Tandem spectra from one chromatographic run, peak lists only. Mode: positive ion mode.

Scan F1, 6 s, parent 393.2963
148.982 (11.9);
149.023 (100.0);
150.026 (23.5);
237.048 (11.1);
254.945 (14.4);
255.949 (11.2);
257.074 (11.8);
279.175 (12.1);
311.165 (12.1);
365.198 (14.8)

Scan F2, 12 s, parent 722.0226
101.007 (9.8);
226.113 (11.3);
244.060 (10.6);
337.298 (10.4);
349.008 (9.6);
421.993 (12.1);
614.658 (10.6);
644.008 (100.0);
645.015 (19.1);
646.661 (9.3)

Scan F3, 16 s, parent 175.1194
101.002 (7.6);
107.000 (20.7);
108.993 (9.9);
109.988 (9.7);
116.005 (100.0);
117.002 (17.0);
118.003 (11.9);
125.011 (50.5);
126.011 (10.1);
130.100 (17.4)

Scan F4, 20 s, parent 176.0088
97.995 (14.9);
98.986 (11.4);
101.003 (21.5);
107.001 (16.2);
108.993 (10.0);
109.988 (7.8);
116.005 (100.0);
117.002 (7.4);
117.998 (8.4);
125.010 (56.4)

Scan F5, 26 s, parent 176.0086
100.982 (10.6);
101.002 (41.0);
107.000 (23.1);
107.996 (11.3);
108.995 (15.2);
116.004 (100.0);
117.004 (36.3);
118.001 (26.1);
125.010 (46.8);
129.004 (10.3)

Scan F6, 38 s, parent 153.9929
79.020 (100.0);
93.044 (8.3);
102.011 (12.3);
106.992 (9.6);
138.930 (7.8);
140.983 (6.3)

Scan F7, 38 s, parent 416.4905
120.080 (16.7);
138.148 (9.1);
180.972 (12.0);
204.039 (20.3);
206.869 (8.7);
209.129 (100.0);
209.174 (10.1);
275.025 (9.9);
328.968 (9.0);
339.264 (14.6)

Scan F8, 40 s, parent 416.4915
179.967 (15.5);
197.971 (10.6);
209.079 (7.9);
209.129 (100.0);
210.137 (27.4);
253.042 (8.4);
261.977 (8.1);
271.948 (10.2);
337.113 (8.0);
356.149 (8.0)

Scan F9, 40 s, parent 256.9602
79.021 (14.3);
85.949 (13.3);
101.003 (13.8);
116.999 (13.5);
120.023 (13.1);
134.955 (100.0);
135.959 (13.1);
152.966 (47.4);
171.035 (13.6);
204.033 (12.8)

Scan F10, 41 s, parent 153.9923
79.020 (100.0);
91.039 (8.5);
101.012 (15.6);
110.076 (10.6);
119.047 (7.6);
119.062 (7.3);
137.073 (10.6);
137.892 (9.4);
142.992 (7.7);
150.964 (7.4)

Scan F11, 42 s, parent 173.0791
79.057 (10.5);
107.000 (28.6);
107.992 (11.4);
109.986 (12.3);
116.004 (100.0);
117.004 (7.7);
125.011 (39.9);
130.945 (8.4);
136.962 (12.5);
146.008 (11.1)

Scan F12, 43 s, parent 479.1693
163.125 (8.5);
245.075 (7.2);
271.053 (8.1);
273.050 (16.1);
289.061 (100.0);
290.065 (9.8);
291.059 (33.4);
292.061 (12.0);
363.104 (7.1);
479.170 (78.8)

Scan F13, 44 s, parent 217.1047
97.993 (19.0);
99.991 (9.7);
106.999 (19.0);
108.994 (18.6);
116.005 (100.0);
117.000 (12.9);
118.001 (19.3);
125.010 (37.2);
137.000 (13.7);
146.007 (17.6)

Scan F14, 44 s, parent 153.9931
76.929 (9.6);
79.021 (100.0);
88.916 (12.2);
91.055 (7.1);
102.931 (14.2);
120.939 (11.9);
123.926 (10.8);
133.915 (9.6);
139.014 (6.2);
151.947 (9.3)

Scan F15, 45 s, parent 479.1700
176.011 (7.5);
242.013 (5.3);
271.049 (15.5);
273.048 (16.7);
289.060 (100.0);
290.061 (16.3);
291.059 (46.6);
299.056 (17.1);
301.058 (6.2);
479.169 (84.0)

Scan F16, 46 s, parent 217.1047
97.996 (13.6);
106.999 (40.5);
107.995 (7.6);
116.005 (100.0);
117.001 (13.0);
117.994 (11.4);
125.010 (27.2);
146.007 (20.2);
147.005 (8.7);
157.010 (14.5)

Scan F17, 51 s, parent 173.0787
79.055 (15.6);
98.001 (21.4);
98.985 (20.1);
107.000 (42.7);
107.988 (19.1);
116.005 (100.0);
125.010 (58.8);
134.920 (9.3);
145.936 (14.6);
155.936 (14.8)

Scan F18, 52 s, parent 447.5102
130.982 (17.0);
136.975 (100.0);
154.986 (62.0);
168.977 (18.2);
172.996 (18.0);
297.995 (20.3);
307.991 (27.5);
319.002 (20.5);
331.199 (17.2);
368.996 (20.5)

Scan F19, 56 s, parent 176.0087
98.980 (8.3);
101.002 (20.2);
106.998 (22.2);
107.990 (9.3);
108.996 (9.9);
109.988 (8.3);
116.005 (100.0);
117.001 (20.4);
117.999 (11.4);
125.011 (50.8)

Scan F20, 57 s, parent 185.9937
114.984 (41.2);
116.909 (61.1);
123.990 (62.6);
124.987 (27.0);
134.919 (100.0);
150.950 (51.0);
152.931 (42.9);
153.941 (24.9);
168.962 (32.5);
176.971 (30.7)

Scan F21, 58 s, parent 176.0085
100.982 (9.4);
101.003 (21.8);
107.000 (15.2);
107.988 (8.8);
108.991 (8.0);
116.005 (100.0);
117.000 (8.4);
117.994 (12.6);
118.993 (8.1);
125.010 (50.6)

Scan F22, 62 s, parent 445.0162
136.974 (21.5);
210.972 (15.9);
228.985 (17.1);
246.996 (22.5);
265.005 (28.9);
283.016 (15.4);
288.987 (22.4);
306.998 (58.8);
325.007 (100.0);
327.005 (16.7)

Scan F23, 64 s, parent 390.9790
101.058 (12.4);
149.022 (100.0);
194.947 (18.4);
252.967 (12.4);
254.952 (20.6);
270.978 (18.1);
284.988 (12.7);
330.980 (25.0);
332.976 (27.9);
389.254 (12.6)

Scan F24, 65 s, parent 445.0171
136.974 (25.8);
210.972 (16.4);
228.985 (16.2);
246.993 (14.6);
265.004 (51.0);
283.013 (29.0);
288.987 (42.1);
306.998 (52.5);
308.994 (13.6);
325.007 (100.0)

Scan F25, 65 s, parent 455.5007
137.921 (20.7);
152.947 (100.0);
154.944 (33.2);
155.933 (26.0);
164.941 (18.8);
168.963 (33.9);
170.957 (75.2);
188.966 (18.2);
355.984 (17.5);
373.972 (28.4)

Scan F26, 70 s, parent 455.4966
137.924 (16.0);
150.951 (18.3);
152.948 (100.0);
154.947 (27.2);
170.957 (94.2);
214.958 (14.7);
245.936 (15.6);
351.963 (14.2);
395.234 (13.0);
437.976 (22.7)

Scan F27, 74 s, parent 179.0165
97.994 (8.8);
98.953 (5.1);
101.003 (100.0);
110.009 (5.5);
116.004 (14.3);
116.068 (4.9);
117.003 (12.7);
118.002 (5.0);
126.006 (5.0);
156.976 (7.6)

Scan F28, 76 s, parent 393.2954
133.012 (8.9);
149.023 (100.0);
151.960 (8.3);
166.069 (8.4);
173.080 (10.5);
180.984 (11.4);
201.161 (8.2);
211.752 (10.0);
236.929 (8.6);
254.945 (13.5)

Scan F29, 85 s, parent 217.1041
99.990 (13.9);
107.000 (52.3);
109.989 (15.3);
116.005 (100.0);
118.001 (16.4);
120.001 (13.0);
125.009 (45.4);
146.008 (18.9);
152.989 (13.2);
157.010 (13.4)

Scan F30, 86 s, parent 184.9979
106.967 (17.0);
116.908 (39.3);
123.990 (68.9);
134.919 (100.0);
150.949 (32.1);
152.930 (40.6);
153.957 (28.2);
167.939 (21.2);
167.955 (24.2);
168.962 (22.7)

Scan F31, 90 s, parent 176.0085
97.995 (16.0);
98.984 (14.0);
101.004 (45.8);
106.999 (26.6);
108.993 (34.2);
116.005 (100.0);
117.002 (15.7);
117.999 (14.8);
118.997 (17.6);
125.010 (35.5)

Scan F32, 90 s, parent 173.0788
98.984 (16.5);
102.947 (14.6);
106.999 (21.5);
112.988 (16.0);
115.976 (13.6);
116.004 (100.0);
125.012 (36.6);
128.048 (13.4);
137.001 (20.3);
163.088 (14.4)

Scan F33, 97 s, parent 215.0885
97.996 (10.5);
107.000 (22.1);
116.004 (100.0);
117.002 (13.8);
117.999 (8.9);
125.011 (32.8);
137.000 (18.2);
146.006 (9.6);
147.003 (9.7);
157.009 (9.1)

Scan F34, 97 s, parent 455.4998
135.924 (21.9);
137.922 (22.9);
152.947 (86.0);
154.948 (20.2);
155.931 (27.8);
160.945 (17.4);
170.958 (100.0);
351.962 (18.7);
377.997 (17.0);
397.240 (18.5)

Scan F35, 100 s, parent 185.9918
116.908 (57.8);
123.991 (43.8);
134.919 (100.0);
135.924 (21.5);
150.952 (22.8);
152.928 (27.7);
153.958 (24.9);
155.956 (31.5);
167.954 (25.0);
176.968 (53.1)

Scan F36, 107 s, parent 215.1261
107.000 (25.4);
108.995 (13.9);
116.005 (100.0);
117.002 (9.1);
118.001 (10.0);
125.010 (45.0);
136.999 (7.6);
141.990 (8.3);
146.006 (22.4);
157.010 (11.6)

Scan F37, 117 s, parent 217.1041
97.993 (11.5);
106.999 (22.8);
116.005 (100.0);
117.003 (10.3);
118.001 (9.5);
123.978 (7.1);
125.010 (35.4);
146.007 (13.7);
147.002 (9.1);
157.011 (20.8)

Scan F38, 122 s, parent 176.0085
90.986 (10.7);
98.999 (10.1);
101.003 (14.5);
102.952 (7.2);
106.999 (14.2);
108.993 (19.8);
116.005 (100.0);
120.000 (7.9);
125.012 (27.0);
130.005 (10.9)

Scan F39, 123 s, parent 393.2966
149.024 (100.0);
158.996 (11.8);
177.019 (11.8);
194.942 (14.6);
237.048 (11.3);
254.947 (11.1);
256.956 (12.1);
263.948 (12.3);
314.925 (15.3);
393.295 (17.6)

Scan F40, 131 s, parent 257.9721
79.023 (15.0);
90.950 (9.7);
119.931 (10.1);
134.956 (100.0);
150.957 (18.3);
152.952 (9.8);
152.970 (13.0);
178.944 (23.0);
187.945 (16.5);
196.955 (11.6)

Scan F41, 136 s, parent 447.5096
124.002 (19.1);
132.971 (17.9);
136.974 (100.0);
139.019 (19.3);
154.985 (43.9);
180.103 (17.9);
250.978 (17.0);
297.986 (27.1);
353.953 (21.9);
370.988 (17.0)

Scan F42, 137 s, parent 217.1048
97.993 (19.1);
107.001 (31.9);
108.995 (16.4);
116.005 (100.0);
117.002 (22.6);
125.010 (41.8);
126.009 (24.4);
141.987 (15.2);
146.006 (27.8);
157.012 (20.1)

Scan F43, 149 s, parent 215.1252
97.996 (10.4);
98.990 (5.0);
106.998 (15.8);
107.992 (8.6);
116.005 (100.0);
117.004 (14.5);
125.010 (32.6);
126.010 (8.0);
157.010 (10.7);
167.034 (6.8)

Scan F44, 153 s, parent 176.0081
101.003 (33.9);
107.001 (33.0);
107.993 (11.4);
108.993 (12.5);
116.005 (100.0);
117.999 (16.3);
118.996 (11.4);
125.011 (32.5);
126.008 (16.2);
129.008 (18.7)

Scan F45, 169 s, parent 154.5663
79.021 (100.0);
105.033 (9.8);
112.016 (9.5);
116.008 (8.1);
118.947 (8.4);
120.983 (7.5);
122.063 (8.8);
132.046 (7.2);
135.049 (8.6);
135.068 (7.1)

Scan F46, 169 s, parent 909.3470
134.059 (9.0);
175.073 (7.5);
308.125 (100.0);
309.125 (18.7);
310.144 (7.1);
455.178 (61.8);
456.176 (14.1);
477.160 (5.5);
481.122 (5.1);
782.217 (5.2)

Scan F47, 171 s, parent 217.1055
107.000 (25.3);
108.993 (16.3);
116.005 (100.0);
125.008 (41.8);
127.005 (16.1);
134.957 (13.5);
137.005 (15.4);
141.988 (14.1);
146.007 (37.5);
157.010 (16.2)

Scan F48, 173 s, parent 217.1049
99.992 (10.2);
107.000 (36.0);
116.004 (100.0);
117.003 (15.9);
117.999 (14.0);
125.010 (36.2);
143.983 (20.6);
146.007 (19.5);
159.012 (10.3);
217.105 (11.9)

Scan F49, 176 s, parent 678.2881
147.092 (100.0);
148.095 (10.2);
341.090 (3.0);
359.100 (35.4);
360.102 (6.8);
456.725 (7.5);
457.225 (3.8);
635.773 (1.9);
636.271 (1.5);
678.288 (1.8)

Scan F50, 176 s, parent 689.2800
147.091 (19.8);
234.998 (100.0);
510.234 (40.0);
510.736 (25.1);
573.719 (77.5);
574.221 (43.6);
574.723 (19.0);
602.729 (13.4);
616.238 (33.6);
616.740 (20.2)

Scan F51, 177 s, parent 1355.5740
997.483 (10.5);
998.485 (6.4);
1015.492 (4.7);
1016.492 (2.6);
1124.447 (2.2);
1209.489 (22.9);
1210.490 (14.6);
1211.495 (5.8);
1270.542 (2.3);
1355.574 (100.0)

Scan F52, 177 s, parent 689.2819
147.092 (23.0);
234.998 (100.0);
467.716 (20.3);
510.235 (35.8);
510.737 (20.8);
573.719 (74.4);
574.221 (39.7);
574.721 (13.1);
616.236 (22.4);
616.740 (16.1)

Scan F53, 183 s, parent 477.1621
136.075 (10.1);
149.071 (75.4);
162.078 (25.0);
182.063 (12.1);
267.134 (7.6);
282.123 (100.0);
283.126 (19.0);
297.146 (69.5);
298.150 (13.2);
328.110 (26.9)

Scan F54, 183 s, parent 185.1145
114.984 (20.7);
115.982 (20.2);
116.907 (52.8);
123.992 (72.4);
124.991 (22.6);
134.919 (100.0);
136.921 (22.9);
150.952 (37.2);
152.930 (28.7);
153.959 (31.2)

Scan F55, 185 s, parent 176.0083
100.934 (10.2);
101.002 (17.5);
106.998 (18.1);
108.992 (16.1);
115.974 (9.7);
116.005 (100.0);
117.001 (15.4);
118.000 (18.9);
125.012 (42.4);
163.948 (9.7)

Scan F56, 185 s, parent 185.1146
90.981 (16.1);
115.981 (25.1);
116.909 (51.1);
123.990 (88.9);
134.919 (100.0);
135.924 (28.8);
150.951 (31.4);
153.956 (26.8);
155.954 (19.6);
167.953 (39.8)

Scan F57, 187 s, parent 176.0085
101.003 (38.7);
106.999 (16.5);
107.987 (16.2);
108.994 (19.2);
109.985 (10.5);
116.004 (100.0);
117.000 (12.9);
118.003 (19.6);
125.010 (31.5);
126.006 (18.0)

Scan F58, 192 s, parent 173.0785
89.978 (47.2);
90.984 (49.1);
106.992 (77.6);
116.007 (100.0);
125.009 (65.8);
126.009 (32.9);
144.981 (42.2);
152.994 (37.3);
158.095 (34.8);
171.017 (36.6)

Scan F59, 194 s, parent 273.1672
101.949 (9.5);
103.922 (8.8);
132.939 (9.1);
136.934 (9.0);
146.003 (10.0);
154.981 (10.8);
172.977 (10.4);
182.096 (9.8);
230.075 (15.7);
273.168 (100.0)

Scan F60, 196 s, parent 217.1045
97.995 (36.6);
106.999 (31.9);
108.989 (16.4);
116.005 (100.0);
117.999 (27.1);
120.988 (17.2);
125.011 (48.2);
141.988 (15.5);
143.980 (16.4);
146.009 (17.0)

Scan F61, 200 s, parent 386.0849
119.062 (15.1);
136.974 (31.2);
154.985 (25.9);
173.001 (15.1);
187.086 (100.0);
195.080 (11.8);
214.988 (14.2);
223.074 (22.8);
310.107 (15.9);
312.078 (12.2)

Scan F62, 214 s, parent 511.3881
100.112 (22.6);
204.137 (15.6);
295.134 (11.8);
328.112 (92.4);
329.113 (10.3);
350.090 (14.0);
352.260 (9.0);
370.275 (13.5);
412.291 (13.2);
511.389 (100.0)

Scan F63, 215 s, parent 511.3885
100.112 (16.5);
204.139 (16.3);
295.131 (12.9);
328.114 (30.3);
350.090 (8.4);
352.114 (9.8);
353.261 (7.9);
370.273 (18.3);
371.275 (9.8);
511.388 (100.0)

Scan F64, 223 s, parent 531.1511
297.040 (6.6);
300.029 (10.5);
302.027 (5.0);
315.051 (100.0);
316.054 (13.1);
317.049 (36.9);
325.047 (38.8);
326.048 (5.7);
327.046 (16.2);
531.151 (12.6)

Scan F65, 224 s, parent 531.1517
297.038 (8.9);
300.027 (10.9);
302.025 (4.9);
315.051 (100.0);
316.054 (17.5);
317.049 (37.0);
325.047 (40.6);
326.048 (5.0);
327.046 (14.0);
531.150 (12.4)

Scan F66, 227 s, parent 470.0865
136.075 (9.0);
149.071 (69.6);
150.073 (7.7);
162.079 (17.6);
268.143 (8.1);
282.123 (100.0);
283.126 (15.3);
296.139 (7.9);
297.147 (77.6);
298.150 (12.5)

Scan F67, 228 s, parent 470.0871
121.087 (6.8);
136.075 (13.8);
149.072 (56.6);
162.079 (17.4);
254.127 (8.2);
282.123 (100.0);
283.126 (15.1);
296.139 (8.7);
297.146 (46.4);
298.150 (10.4)

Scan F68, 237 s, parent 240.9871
84.960 (22.7);
151.089 (54.1);
159.054 (7.8);
162.951 (8.5);
162.976 (11.2);
169.097 (100.0);
170.111 (9.7);
180.985 (13.3);
186.065 (9.5);
187.066 (7.8)

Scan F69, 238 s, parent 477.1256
168.047 (3.5);
240.113 (5.3);
266.128 (10.5);
268.108 (63.7);
269.111 (11.7);
282.123 (2.7);
283.131 (100.0);
284.134 (22.3);
285.136 (2.9);
314.093 (5.7)

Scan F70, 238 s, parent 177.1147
97.999 (19.0);
100.980 (19.4);
101.002 (79.1);
108.994 (17.1);
109.990 (25.7);
116.004 (100.0);
117.002 (16.6);
118.000 (30.4);
125.009 (59.4);
146.008 (31.1)

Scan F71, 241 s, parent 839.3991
221.104 (7.0);
249.098 (22.0);
329.204 (4.3);
431.131 (100.0);
432.134 (21.1);
435.177 (4.6);
607.295 (22.0);
607.797 (14.2);
608.297 (4.2);
635.323 (4.3)

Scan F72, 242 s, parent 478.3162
100.112 (17.6);
197.133 (3.3);
199.149 (4.1);
213.164 (4.2);
241.160 (2.8);
259.169 (20.8);
260.171 (4.6);
283.169 (2.9);
301.180 (5.7);
478.316 (100.0)

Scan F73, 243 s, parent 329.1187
136.077 (9.8);
149.072 (57.4);
162.078 (18.0);
182.062 (11.3);
252.112 (11.4);
254.127 (24.7);
282.123 (100.0);
283.125 (15.9);
296.138 (16.3);
297.144 (27.2)

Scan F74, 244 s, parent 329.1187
121.088 (13.5);
149.071 (45.4);
162.079 (11.7);
252.114 (13.6);
254.130 (20.7);
267.100 (13.2);
282.123 (100.0);
283.126 (22.4);
296.139 (12.0);
297.148 (19.3)

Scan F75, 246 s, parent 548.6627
114.036 (28.6);
122.060 (27.1);
160.043 (100.0);
207.076 (10.3);
217.062 (38.8);
275.066 (30.4);
276.070 (10.1);
311.103 (10.6);
349.085 (54.7);
350.087 (20.7)

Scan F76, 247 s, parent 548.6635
114.037 (29.0);
122.059 (22.5);
160.043 (100.0);
179.081 (13.2);
189.067 (13.0);
217.062 (37.6);
275.066 (38.6);
311.101 (13.6);
349.085 (54.1);
350.086 (13.2)

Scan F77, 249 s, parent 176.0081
101.003 (16.3);
106.999 (27.8);
108.991 (17.0);
109.989 (14.0);
110.991 (14.6);
116.004 (100.0);
117.001 (26.0);
118.001 (27.3);
125.010 (51.0);
126.007 (18.8)

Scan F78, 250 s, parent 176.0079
97.993 (13.0);
101.003 (15.7);
106.999 (18.9);
107.989 (7.0);
108.995 (7.4);
109.986 (13.6);
116.004 (100.0);
117.999 (7.2);
125.010 (25.3);
126.014 (7.1)

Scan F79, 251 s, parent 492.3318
100.113 (19.1);
187.146 (10.8);
197.083 (13.8);
200.153 (11.3);
255.177 (18.2);
265.158 (11.2);
297.139 (12.4);
315.195 (11.5);
374.327 (11.1);
492.331 (100.0)

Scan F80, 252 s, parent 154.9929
79.021 (100.0);
107.000 (3.7);
107.987 (7.2);
112.956 (7.3);
116.006 (17.4);
116.916 (4.3);
118.945 (5.4);
125.007 (6.4)

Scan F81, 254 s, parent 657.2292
151.100 (7.8);
182.065 (17.1);
295.132 (9.6);
297.152 (7.9);
328.111 (100.0);
329.114 (35.4);
330.126 (71.4);
331.128 (26.0);
332.139 (6.3);
603.209 (6.3)

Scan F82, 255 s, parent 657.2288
150.094 (7.9);
151.099 (6.7);
182.066 (15.2);
295.130 (10.2);
297.147 (12.6);
328.111 (91.3);
329.113 (22.9);
330.125 (100.0);
331.131 (29.4);
332.124 (8.7)

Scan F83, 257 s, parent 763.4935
113.059 (27.9);
127.075 (18.0);
172.096 (25.8);
398.288 (11.2);
416.302 (16.1);
434.311 (18.8);
587.388 (28.3);
605.400 (100.0);
606.401 (42.2);
763.493 (81.9)

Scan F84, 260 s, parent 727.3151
173.133 (14.2);
174.136 (3.4);
188.071 (4.4);
188.142 (3.4);
203.081 (7.2);
375.206 (100.0);
376.209 (27.4);
377.211 (5.0);
393.217 (24.3);
394.219 (6.4)

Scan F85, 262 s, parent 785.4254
173.133 (13.0);
174.139 (2.4);
188.070 (5.5);
188.144 (2.7);
203.082 (2.9);
375.206 (100.0);
376.209 (28.6);
377.215 (5.5);
393.215 (43.0);
394.220 (10.6)

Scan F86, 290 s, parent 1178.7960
144.045 (11.5);
160.042 (100.0);
161.044 (7.9);
162.039 (8.2);
186.055 (10.2);
243.076 (88.7);
244.076 (11.1);
402.113 (18.0);
731.690 (16.6);
777.689 (11.8)

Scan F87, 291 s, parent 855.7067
350.974 (3.5);
379.955 (4.3);
604.782 (7.1);
633.763 (14.5);
718.655 (5.8);
731.688 (100.0);
732.689 (14.9);
760.664 (3.7);
777.692 (27.9);
778.696 (3.8)

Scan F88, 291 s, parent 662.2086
136.076 (7.5);
149.072 (48.4);
162.080 (11.2);
182.063 (26.1);
282.123 (58.4);
283.127 (13.9);
297.147 (100.0);
298.150 (22.5);
328.110 (8.7);
662.207 (20.0)

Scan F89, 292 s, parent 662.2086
149.071 (51.4);
162.078 (11.3);
182.063 (28.9);
282.123 (96.3);
283.126 (13.6);
296.137 (10.0);
297.147 (100.0);
298.150 (27.0);
328.111 (9.9);
662.210 (7.5)

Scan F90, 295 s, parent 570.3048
116.069 (6.3);
122.097 (9.0);
149.070 (7.2);
151.076 (6.8);
165.090 (9.9);
189.090 (13.7);
256.155 (100.0);
257.158 (18.8);
327.160 (7.4);
570.305 (25.5)

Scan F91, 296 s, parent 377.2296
92.056 (9.3);
122.093 (21.8);
151.925 (8.8);
155.065 (10.1);
181.135 (8.8);
228.027 (8.8);
288.127 (8.9);
297.211 (8.6);
359.218 (16.4);
377.228 (100.0)

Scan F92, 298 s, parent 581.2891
119.060 (3.3);
187.086 (100.0);
188.090 (17.4);
291.902 (2.4);
313.139 (2.5);
384.768 (2.2);
411.218 (2.6);
522.102 (2.4);
578.375 (2.4);
581.291 (41.1)

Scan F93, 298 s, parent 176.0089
90.982 (11.0);
97.992 (14.2);
106.999 (41.8);
107.987 (13.8);
116.005 (100.0);
117.000 (22.1);
117.998 (21.5);
125.009 (49.5);
129.005 (15.1);
150.959 (12.4)

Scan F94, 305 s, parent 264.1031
79.110 (10.7);
116.972 (13.5);
123.023 (24.1);
131.082 (11.9);
142.948 (26.0);
158.959 (10.8);
169.034 (11.2);
171.092 (11.9);
183.069 (11.0);
264.103 (100.0)

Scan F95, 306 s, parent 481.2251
121.064 (9.9);
163.112 (65.6);
164.114 (8.0);
301.179 (6.9);
325.179 (11.4);
343.190 (33.6);
344.194 (7.3);
361.200 (10.5);
403.211 (100.0);
404.214 (21.5)

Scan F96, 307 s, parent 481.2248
105.072 (12.3);
163.112 (43.9);
307.165 (11.7);
313.181 (15.4);
326.180 (12.5);
341.227 (13.4);
343.188 (35.9);
344.190 (14.1);
403.209 (100.0);
404.214 (17.4)

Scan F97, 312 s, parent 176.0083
91.973 (10.3);
99.989 (11.9);
101.003 (21.8);
106.998 (26.6);
108.001 (12.2);
108.993 (16.5);
116.004 (100.0);
117.003 (14.8);
125.010 (34.8);
126.009 (17.7)

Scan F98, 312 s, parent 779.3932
122.096 (100.0);
214.085 (15.9);
240.101 (25.8);
291.147 (29.3);
323.174 (94.3);
469.195 (34.8);
527.202 (25.7);
598.252 (17.5);
626.248 (22.3);
658.302 (18.1)

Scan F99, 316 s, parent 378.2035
134.095 (27.7);
149.070 (46.1);
191.117 (100.0);
192.120 (23.5);
195.087 (28.6);
263.083 (29.1);
278.091 (24.8);
292.139 (41.5);
320.139 (99.0);
321.145 (47.7)

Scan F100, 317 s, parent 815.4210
122.095 (33.4);
123.100 (18.6);
151.074 (44.5);
158.116 (32.9);
367.168 (14.1);
390.093 (15.8);
423.199 (19.0);
559.210 (13.9);
756.402 (21.1);
815.416 (100.0)

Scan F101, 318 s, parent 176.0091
97.996 (10.6);
101.003 (29.7);
106.999 (38.5);
107.990 (17.6);
108.994 (18.3);
109.990 (9.4);
116.005 (100.0);
117.004 (24.7);
118.000 (17.1);
125.011 (47.9)

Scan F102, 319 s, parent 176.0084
107.000 (12.0);
107.992 (11.4);
108.991 (16.8);
109.987 (16.6);
116.004 (100.0);
117.003 (13.1);
118.002 (19.3);
125.010 (45.9);
126.006 (13.6);
134.975 (12.5)

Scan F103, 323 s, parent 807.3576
122.096 (100.0);
136.113 (15.5);
240.102 (30.6);
323.171 (22.4);
347.179 (19.7);
556.200 (25.2);
557.212 (13.9);
676.284 (16.5);
677.283 (17.1);
807.355 (14.2)

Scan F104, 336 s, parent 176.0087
97.994 (12.2);
98.982 (8.4);
99.990 (9.7);
106.998 (20.3);
107.990 (16.6);
116.004 (100.0);
117.000 (12.1);
118.947 (7.3);
125.010 (33.2);
129.066 (5.8)

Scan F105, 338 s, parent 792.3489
141.016 (14.1);
163.112 (13.4);
221.155 (5.6);
243.135 (14.9);
261.146 (100.0);
262.149 (16.0);
289.141 (21.2);
361.161 (7.2);
407.167 (46.6);
408.171 (10.8)

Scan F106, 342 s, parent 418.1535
137.924 (24.3);
151.087 (20.1);
152.947 (16.9);
169.097 (50.8);
299.116 (17.2);
312.156 (17.7);
344.149 (100.0);
345.152 (27.4);
377.140 (16.3);
418.153 (24.3)

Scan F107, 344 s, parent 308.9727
152.945 (94.6);
154.940 (50.8);
154.985 (17.7);
170.955 (100.0);
172.952 (31.0);
188.967 (55.8);
190.960 (30.0);
206.978 (18.7);
230.958 (22.7);
297.058 (27.7)

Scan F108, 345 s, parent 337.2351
101.949 (18.6);
129.051 (9.2);
178.944 (10.3);
179.962 (19.9);
180.902 (11.5);
182.942 (7.0);
197.975 (15.1);
215.987 (11.2);
278.088 (13.7);
337.234 (100.0)

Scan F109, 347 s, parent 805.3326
369.087 (42.4);
384.094 (33.9);
662.287 (52.3);
716.291 (29.5);
722.304 (22.6);
748.318 (61.8);
749.325 (47.8);
750.326 (19.8);
776.314 (100.0);
777.316 (29.0)

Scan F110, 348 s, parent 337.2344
101.950 (24.2);
119.962 (13.2);
127.037 (14.6);
129.053 (12.5);
152.968 (20.5);
179.967 (28.3);
196.957 (23.2);
197.974 (12.9);
199.969 (13.4);
337.234 (100.0)

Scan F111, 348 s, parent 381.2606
129.050 (6.5);
150.951 (10.4);
167.070 (7.0);
171.062 (47.3);
172.065 (9.4);
173.080 (26.0);
266.105 (6.5);
270.069 (6.2);
335.216 (6.1);
381.261 (100.0)

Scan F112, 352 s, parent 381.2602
122.097 (12.4);
134.981 (23.8);
171.063 (22.5);
173.078 (16.1);
189.018 (12.1);
245.049 (13.4);
262.097 (11.1);
310.166 (10.9);
315.204 (10.6);
381.260 (100.0)

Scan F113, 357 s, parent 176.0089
97.993 (13.5);
100.982 (9.5);
101.001 (9.3);
106.999 (26.1);
108.995 (14.1);
116.005 (100.0);
118.000 (12.6);
118.992 (21.2);
125.010 (49.9);
152.991 (10.7)

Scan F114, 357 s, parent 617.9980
331.956 (15.8);
372.820 (29.6);
393.969 (23.8);
455.985 (39.2);
475.993 (22.6);
477.987 (57.7);
540.004 (100.0);
546.920 (26.6);
558.015 (38.0);
617.996 (19.1)

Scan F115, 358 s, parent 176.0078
97.993 (17.4);
101.004 (17.1);
106.999 (62.8);
107.990 (10.9);
108.992 (17.7);
110.985 (10.0);
116.005 (100.0);
116.999 (9.9);
118.002 (13.6);
125.010 (62.3)

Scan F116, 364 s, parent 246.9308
108.914 (17.1);
124.087 (22.9);
153.894 (100.0);
155.892 (24.2);
168.917 (52.6);
170.915 (29.1);
173.901 (30.0);
186.927 (37.6);
188.925 (16.7);
189.911 (18.7)

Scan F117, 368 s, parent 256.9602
58.888 (11.6);
89.939 (20.8);
101.948 (14.1);
102.933 (14.5);
134.956 (100.0);
152.966 (15.1);
154.942 (11.1);
168.962 (20.1);
176.913 (13.0);
188.092 (13.7)

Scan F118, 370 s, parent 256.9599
101.948 (39.1);
134.955 (100.0);
136.906 (15.3);
150.950 (23.2);
152.947 (13.7);
152.967 (42.3);
162.975 (21.1);
163.884 (16.9);
165.883 (15.5);
182.951 (21.1)

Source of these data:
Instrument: maXis
Sample: material: 137 standards mixture; method: maXis, positive mode; run type: standard; dose: 5uM
Dataset: 137 Standards maXis No Background Positive
MassIVE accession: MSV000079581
